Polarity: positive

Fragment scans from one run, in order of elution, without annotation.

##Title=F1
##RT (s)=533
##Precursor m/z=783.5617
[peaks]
135.1179 Th, 8
209.1152 Th, 10
215.1455 Th, 8
219.1592 Th, 9
282.2762 Th, 9
357.1920 Th, 10
368.2566 Th, 8
433.3452 Th, 10
471.3210 Th, 12
501.3006 Th, 11
587.5511 Th, 10
617.4528 Th, 9
779.5371 Th, 17
780.5561 Th, 14
781.1849 Th, 15
781.5248 Th, 18
781.5862 Th, 29
783.5583 Th, 100
$$$$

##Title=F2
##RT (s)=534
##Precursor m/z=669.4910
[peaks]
117.0868 Th, 1
127.1490 Th, 1
165.0875 Th, 1
237.1438 Th, 1
469.3179 Th, 1
667.4804 Th, 2
669.4922 Th, 100
$$$$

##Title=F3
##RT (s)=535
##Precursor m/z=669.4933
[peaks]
108.0856 Th, 1
129.0603 Th, 1
217.0898 Th, 1
228.1689 Th, 1
278.7713 Th, 1
279.7085 Th, 2
441.2828 Th, 1
665.5628 Th, 1
666.4356 Th, 3
666.4854 Th, 2
666.5239 Th, 2
666.8077 Th, 1
667.4035 Th, 1
667.4489 Th, 1
667.4966 Th, 2
667.5378 Th, 3
667.5753 Th, 2
669.4913 Th, 100
$$$$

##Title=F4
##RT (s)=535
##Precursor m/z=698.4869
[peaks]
97.0670 Th, 11
119.0821 Th, 8
147.1188 Th, 8
177.1103 Th, 17
237.1835 Th, 10
282.0652 Th, 8
343.2280 Th, 12
379.2374 Th, 9
386.1984 Th, 8
387.2511 Th, 13
422.3752 Th, 9
511.3845 Th, 10
639.4633 Th, 9
695.4494 Th, 13
695.5433 Th, 11
696.5140 Th, 12
696.5569 Th, 10
698.4965 Th, 100
$$$$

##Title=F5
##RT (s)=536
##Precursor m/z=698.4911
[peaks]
115.0820 Th, 4
157.0989 Th, 5
182.0660 Th, 4
190.8978 Th, 4
297.7365 Th, 4
310.3066 Th, 4
370.2946 Th, 4
417.2278 Th, 5
444.2932 Th, 5
521.3943 Th, 5
646.5419 Th, 4
694.5428 Th, 4
695.3379 Th, 8
695.4910 Th, 9
695.5766 Th, 6
695.6455 Th, 7
696.5256 Th, 8
698.4880 Th, 100
$$$$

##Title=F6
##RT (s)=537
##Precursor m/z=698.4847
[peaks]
133.1016 Th, 5
209.0784 Th, 5
231.1926 Th, 5
255.1963 Th, 5
270.1738 Th, 4
313.2265 Th, 7
647.4205 Th, 6
672.9410 Th, 5
695.4500 Th, 6
695.4903 Th, 7
695.5340 Th, 5
695.5931 Th, 5
695.9873 Th, 8
696.5070 Th, 8
696.5416 Th, 12
696.5983 Th, 6
696.6753 Th, 7
698.4865 Th, 100
$$$$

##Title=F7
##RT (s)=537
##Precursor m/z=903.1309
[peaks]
175.1342 Th, 9
197.0715 Th, 7
199.0945 Th, 6
219.1004 Th, 6
272.1736 Th, 6
288.1761 Th, 6
291.1923 Th, 7
487.3761 Th, 6
742.9910 Th, 7
757.5337 Th, 6
880.3123 Th, 7
890.7955 Th, 6
899.6106 Th, 9
899.6781 Th, 9
900.5957 Th, 10
900.6652 Th, 12
901.6183 Th, 46
903.1271 Th, 100
$$$$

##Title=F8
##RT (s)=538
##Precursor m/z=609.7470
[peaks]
102.0666 Th, 9
111.0808 Th, 8
123.1152 Th, 9
145.1029 Th, 12
151.1484 Th, 12
197.1355 Th, 8
291.1402 Th, 8
310.3200 Th, 17
344.0734 Th, 8
353.2289 Th, 8
373.0552 Th, 10
473.3511 Th, 8
588.5319 Th, 9
606.3683 Th, 11
607.3949 Th, 23
607.4252 Th, 21
607.8983 Th, 11
609.7424 Th, 100
$$$$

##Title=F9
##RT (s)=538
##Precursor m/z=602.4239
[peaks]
115.0754 Th, 8
157.0967 Th, 7
161.0997 Th, 8
243.1636 Th, 8
317.1736 Th, 63
318.1782 Th, 10
319.1898 Th, 9
345.2113 Th, 8
407.1451 Th, 7
411.3619 Th, 100
412.3666 Th, 42
413.3652 Th, 11
437.2894 Th, 8
496.3230 Th, 9
555.3647 Th, 8
599.4913 Th, 28
600.4228 Th, 13
600.4855 Th, 20
$$$$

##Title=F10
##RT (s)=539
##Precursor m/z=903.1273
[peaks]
85.0649 Th, 6
117.0889 Th, 8
175.1374 Th, 8
221.1095 Th, 6
236.1610 Th, 6
244.1628 Th, 7
307.2601 Th, 6
317.1789 Th, 7
439.8889 Th, 7
573.3967 Th, 7
618.8697 Th, 8
817.0479 Th, 10
881.6116 Th, 6
893.9562 Th, 6
899.1227 Th, 10
900.6356 Th, 21
901.6182 Th, 49
903.1219 Th, 100
$$$$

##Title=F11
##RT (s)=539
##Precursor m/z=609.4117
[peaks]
89.0615 Th, 7
111.1156 Th, 11
131.0871 Th, 7
174.0726 Th, 7
183.0966 Th, 7
235.1570 Th, 7
260.2418 Th, 7
306.2781 Th, 8
310.3009 Th, 10
367.2189 Th, 7
467.3008 Th, 8
588.5266 Th, 15
606.4271 Th, 12
607.2617 Th, 7
607.3407 Th, 9
607.3972 Th, 16
607.4418 Th, 19
609.4127 Th, 100
$$$$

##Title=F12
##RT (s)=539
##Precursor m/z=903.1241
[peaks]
201.1613 Th, 6
204.1530 Th, 7
217.1077 Th, 8
311.3388 Th, 6
534.9354 Th, 6
556.3042 Th, 8
815.0650 Th, 9
833.6136 Th, 6
838.9832 Th, 6
876.5560 Th, 6
886.1877 Th, 6
899.3652 Th, 6
899.6072 Th, 8
900.1478 Th, 6
900.6400 Th, 12
901.1401 Th, 14
901.6140 Th, 54
903.1204 Th, 100
$$$$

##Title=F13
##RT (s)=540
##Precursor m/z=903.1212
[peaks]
116.0831 Th, 7
175.1327 Th, 6
261.0385 Th, 6
342.7691 Th, 7
395.3561 Th, 7
419.2387 Th, 7
476.3543 Th, 7
557.3633 Th, 9
587.4590 Th, 7
664.9405 Th, 7
836.5991 Th, 7
898.4724 Th, 8
899.6752 Th, 9
900.6357 Th, 11
901.1462 Th, 11
901.5562 Th, 9
901.6147 Th, 44
903.1279 Th, 100
$$$$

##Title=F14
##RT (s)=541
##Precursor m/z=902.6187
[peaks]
145.1027 Th, 5
169.1201 Th, 5
233.1776 Th, 4
244.1703 Th, 5
297.1852 Th, 5
302.2035 Th, 7
336.7991 Th, 5
400.9861 Th, 4
563.3718 Th, 5
577.7540 Th, 6
601.4459 Th, 4
737.4874 Th, 4
842.0886 Th, 5
898.6050 Th, 5
899.6628 Th, 7
900.1573 Th, 6
900.6315 Th, 11
902.6251 Th, 100
$$$$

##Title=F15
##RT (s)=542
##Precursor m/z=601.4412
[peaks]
81.0302 Th, 5
175.1305 Th, 4
215.1452 Th, 10
244.1681 Th, 9
267.1709 Th, 6
302.2169 Th, 3
317.1718 Th, 39
318.1747 Th, 8
319.1904 Th, 5
411.3606 Th, 100
412.3676 Th, 21
413.3623 Th, 4
525.3422 Th, 4
583.3916 Th, 5
599.4233 Th, 11
599.4857 Th, 4
599.7388 Th, 7
601.4438 Th, 66
$$$$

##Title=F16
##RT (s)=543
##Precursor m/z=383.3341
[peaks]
81.0717 Th, 56
85.1058 Th, 44
147.1169 Th, 37
154.0564 Th, 61
173.1314 Th, 43
183.1046 Th, 31
189.1257 Th, 33
209.0410 Th, 37
213.1623 Th, 31
247.2418 Th, 100
267.1636 Th, 61
302.7968 Th, 48
338.3405 Th, 30
345.2201 Th, 31
365.3226 Th, 30
368.2404 Th, 50
$$$$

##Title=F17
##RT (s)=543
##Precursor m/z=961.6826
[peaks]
113.0597 Th, 6
163.0766 Th, 7
190.8995 Th, 8
195.1017 Th, 7
206.1003 Th, 8
227.1071 Th, 8
251.1580 Th, 7
353.2332 Th, 12
435.1536 Th, 6
465.3016 Th, 6
498.0478 Th, 7
782.4646 Th, 9
789.6207 Th, 7
795.4216 Th, 9
875.0959 Th, 7
957.7161 Th, 12
958.6751 Th, 8
961.6777 Th, 100
$$$$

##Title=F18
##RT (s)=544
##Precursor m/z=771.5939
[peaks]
96.0881 Th, 7
135.1162 Th, 8
243.1596 Th, 7
302.2131 Th, 7
321.2173 Th, 10
365.1902 Th, 7
371.2029 Th, 8
415.2393 Th, 7
447.2957 Th, 11
469.3210 Th, 8
487.3056 Th, 14
630.4723 Th, 7
679.4704 Th, 8
768.5431 Th, 16
768.5859 Th, 9
769.3868 Th, 8
769.5746 Th, 24
771.5938 Th, 100
$$$$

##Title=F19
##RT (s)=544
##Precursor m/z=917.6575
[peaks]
125.0540 Th, 3
173.0850 Th, 3
227.2026 Th, 4
232.1446 Th, 2
291.2139 Th, 3
463.0605 Th, 3
487.3902 Th, 3
563.3958 Th, 3
621.4293 Th, 2
632.2258 Th, 4
725.4990 Th, 3
750.5376 Th, 2
773.5939 Th, 3
836.7130 Th, 3
914.6849 Th, 5
915.6378 Th, 3
915.6666 Th, 4
917.6530 Th, 100
$$$$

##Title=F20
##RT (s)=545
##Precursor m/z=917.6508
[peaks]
117.0899 Th, 4
175.0928 Th, 2
265.1862 Th, 3
289.0962 Th, 2
315.1187 Th, 2
368.3358 Th, 3
423.1884 Th, 3
565.9819 Th, 6
613.4296 Th, 2
631.4135 Th, 2
789.9584 Th, 2
840.1374 Th, 2
858.2438 Th, 3
913.6960 Th, 4
915.1830 Th, 2
915.6702 Th, 4
915.7285 Th, 3
917.6534 Th, 100
$$$$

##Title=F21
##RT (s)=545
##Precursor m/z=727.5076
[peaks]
157.1049 Th, 9
177.1139 Th, 11
225.1672 Th, 10
227.1704 Th, 11
262.2521 Th, 14
283.8335 Th, 18
291.0656 Th, 10
370.2862 Th, 14
378.3449 Th, 9
395.3393 Th, 10
469.2939 Th, 21
521.3629 Th, 10
686.4430 Th, 15
709.5763 Th, 10
724.5670 Th, 12
724.9776 Th, 12
725.5239 Th, 19
727.5148 Th, 100
$$$$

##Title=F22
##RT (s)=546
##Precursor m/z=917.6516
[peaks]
115.0752 Th, 12
117.0911 Th, 11
182.0520 Th, 7
185.1107 Th, 5
205.1217 Th, 6
256.2437 Th, 8
339.9456 Th, 6
607.2755 Th, 6
681.9787 Th, 6
747.5300 Th, 5
748.5698 Th, 8
749.5120 Th, 9
898.6019 Th, 5
913.1299 Th, 6
913.6509 Th, 6
915.6732 Th, 7
915.7188 Th, 7
917.6475 Th, 100
$$$$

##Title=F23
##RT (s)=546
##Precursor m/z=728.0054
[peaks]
175.0863 Th, 8
190.9074 Th, 8
250.2558 Th, 8
262.2544 Th, 14
281.2682 Th, 8
311.3123 Th, 8
331.1628 Th, 8
407.3735 Th, 9
425.2765 Th, 9
476.3007 Th, 13
547.5410 Th, 13
559.3978 Th, 8
708.5817 Th, 14
724.7264 Th, 8
725.0222 Th, 9
725.5401 Th, 8
725.9902 Th, 11
728.0154 Th, 100
$$$$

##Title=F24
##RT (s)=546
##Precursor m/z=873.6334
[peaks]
123.0400 Th, 2
227.2036 Th, 2
411.3685 Th, 2
527.4137 Th, 2
532.9627 Th, 2
563.2828 Th, 2
615.4396 Th, 3
639.5286 Th, 2
803.6838 Th, 2
814.2107 Th, 3
824.9283 Th, 3
840.5595 Th, 2
869.6257 Th, 2
869.6724 Th, 3
870.6335 Th, 4
871.5664 Th, 3
871.6481 Th, 3
873.6290 Th, 100
$$$$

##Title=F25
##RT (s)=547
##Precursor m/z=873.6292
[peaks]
115.0649 Th, 1
137.0995 Th, 1
247.1259 Th, 1
251.2071 Th, 1
259.1391 Th, 1
296.9376 Th, 1
535.4056 Th, 1
537.4079 Th, 1
555.9284 Th, 1
606.4487 Th, 1
617.3758 Th, 1
849.8830 Th, 1
861.5622 Th, 1
869.6830 Th, 2
870.6298 Th, 1
870.6681 Th, 2
871.6098 Th, 4
873.6248 Th, 100
$$$$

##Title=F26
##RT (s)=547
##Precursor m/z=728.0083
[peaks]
166.0879 Th, 12
195.1490 Th, 10
195.8095 Th, 12
196.1357 Th, 13
262.2491 Th, 34
389.2581 Th, 10
429.3151 Th, 11
516.5167 Th, 12
546.5222 Th, 12
547.5256 Th, 12
645.8356 Th, 11
708.5687 Th, 18
709.5823 Th, 10
724.5751 Th, 10
725.0145 Th, 14
725.5375 Th, 42
726.0293 Th, 13
728.0156 Th, 100
$$$$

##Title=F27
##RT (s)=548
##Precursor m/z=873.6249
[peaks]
101.0551 Th, 1
113.0644 Th, 1
239.1452 Th, 1
253.1861 Th, 1
255.2495 Th, 1
256.2372 Th, 3
285.1710 Th, 1
335.2916 Th, 1
375.2192 Th, 1
405.2726 Th, 1
733.4244 Th, 1
816.0719 Th, 1
819.2126 Th, 1
869.6519 Th, 2
870.6367 Th, 1
871.5614 Th, 2
871.6704 Th, 1
873.6248 Th, 100
$$$$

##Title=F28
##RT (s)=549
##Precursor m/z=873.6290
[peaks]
99.0842 Th, 2
205.1235 Th, 2
247.8303 Th, 4
275.1390 Th, 2
280.8686 Th, 2
292.2320 Th, 2
358.1102 Th, 2
465.3623 Th, 2
605.4053 Th, 3
613.3255 Th, 2
647.4460 Th, 3
817.8973 Th, 5
869.6637 Th, 4
870.4926 Th, 2
870.6387 Th, 2
871.5352 Th, 2
871.6595 Th, 2
873.6296 Th, 100
$$$$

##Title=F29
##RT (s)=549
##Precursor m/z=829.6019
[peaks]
117.0913 Th, 3
131.0989 Th, 3
174.1245 Th, 3
191.1791 Th, 3
264.2664 Th, 3
316.2321 Th, 3
367.1695 Th, 3
483.2663 Th, 3
535.2548 Th, 3
561.4120 Th, 3
577.3466 Th, 3
650.5831 Th, 3
705.4757 Th, 3
750.5084 Th, 3
793.7245 Th, 3
826.5931 Th, 6
827.6127 Th, 9
829.6069 Th, 100
$$$$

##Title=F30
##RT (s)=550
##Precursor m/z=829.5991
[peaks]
126.0503 Th, 1
129.0620 Th, 1
133.0851 Th, 1
256.2309 Th, 1
312.0970 Th, 1
347.1994 Th, 1
389.2183 Th, 1
402.2241 Th, 1
435.2372 Th, 1
483.3124 Th, 1
601.4224 Th, 1
630.4030 Th, 1
825.5654 Th, 1
825.5982 Th, 2
825.6440 Th, 1
826.6160 Th, 2
827.6719 Th, 1
829.6001 Th, 100
$$$$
